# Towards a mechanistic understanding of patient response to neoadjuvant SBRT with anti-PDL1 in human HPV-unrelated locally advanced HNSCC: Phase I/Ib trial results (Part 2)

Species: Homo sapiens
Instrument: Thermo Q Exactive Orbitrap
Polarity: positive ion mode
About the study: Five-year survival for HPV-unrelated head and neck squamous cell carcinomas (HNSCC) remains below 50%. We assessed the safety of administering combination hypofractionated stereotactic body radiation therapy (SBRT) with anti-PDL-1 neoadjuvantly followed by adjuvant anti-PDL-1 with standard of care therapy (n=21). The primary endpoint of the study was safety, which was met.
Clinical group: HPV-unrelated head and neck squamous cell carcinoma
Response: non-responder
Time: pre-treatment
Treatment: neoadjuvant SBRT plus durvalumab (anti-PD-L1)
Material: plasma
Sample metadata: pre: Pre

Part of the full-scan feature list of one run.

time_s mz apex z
185 81.045 6.9e4 -
185 140.082 4.9e4 -
185 99.055 1.8e4 -
185 71.060 1.3e4 -
185 496.420 7.0e3 -
185 98.071 6.4e3 -
185 562.326 1.8e3 -
185 524.370 9.2e4 1
185 103.955 9.0e4 -
185 546.352 3.5e4 1
185 413.323 1.3e4 -
185 457.349 1.2e4 -
185 408.368 1.1e4 -
185 452.394 9.5e3 -
185 723.540 4.6e3 -
185 604.311 3.2e3 -
185 98.984 2.5e3 -
185 824.552 2.3e3 -
185 468.419 2.0e3 -
185 252.195 1.9e3 -
185 199.015 1.6e3 -
185 706.590 1.5e3 -
185 727.572 1.3e3 -
186 796.076 2.5e3 -
186 774.598 2.4e3 -
186 195.157 1.1e3 -
186 369.297 2.0e4 -
186 364.342 8.8e3 -
186 347.315 6.4e3 -
186 184.112 2.1e3 -
186 182.018 2.0e3 -
187 84.057 1.2e4 -
187 158.154 6.2e3 -
187 143.118 5.7e3 -
187 102.068 5.1e3 -
187 111.522 5.0e3 -
187 469.388 4.4e3 -
187 256.263 3.4e3 -
187 110.521 3.0e3 -
187 214.180 2.7e3 -
187 132.102 2.6e3 -
187 491.370 2.4e3 -
187 776.554 1.8e3 -
187 384.347 1.8e3 -
187 213.142 1.6e3 -
188 563.428 4.4e3 -
188 299.258 3.2e3 -
188 136.062 2.5e3 -
188 179.064 2.0e3 -
188 254.190 1.8e3 -
188 137.025 1.8e3 -
188 138.995 1.7e3 -
188 132.035 5.0e3 -
188 326.378 2.2e3 -
188 224.988 2.2e3 -
189 84.057 1.2e4 -
189 187.126 3.6e3 -
189 252.174 1.9e3 -
189 229.199 1.8e3 -
189 215.089 1.6e3 -
189 198.185 1.5e3 -
189 520.339 2.8e5 1
189 103.955 1.1e5 -
189 542.321 9.0e4 1
189 105.953 4.9e4 -
189 171.149 3.0e4 -
189 151.086 1.9e3 -
189 227.154 1.6e3 -
189 112.112 1.5e3 -
189 445.367 1.5e3 -
189 148.987 1.5e3 -
189 121.023 1.4e3 -
190 299.110 2.8e3 -
190 142.123 2.7e3 -
190 779.539 2.6e3 -
190 212.201 2.6e3 -
190 164.143 1.9e3 -
190 559.298 1.8e3 -
190 135.117 1.8e3 -
190 133.033 1.7e3 -
190 139.050 1.7e3 -
190 452.394 1.2e3 -
190 84.064 6.3e4 -
190 746.568 2.6e3 -
190 550.627 2.6e3 -
190 799.668 2.5e3 -
190 172.103 2.3e3 -
190 283.263 2.2e3 -
190 212.164 2.1e3 -
190 116.082 1.8e3 -
190 468.420 1.8e3 -
190 666.603 1.6e3 -
190 98.096 1.4e3 -
190 364.357 1.4e3 -
190 273.167 1.1e3 -
191 103.075 2.6e3 -
191 771.070 1.6e3 -
192 140.082 3.7e4 -
192 104.107 1.4e4 -
192 99.055 1.2e4 -
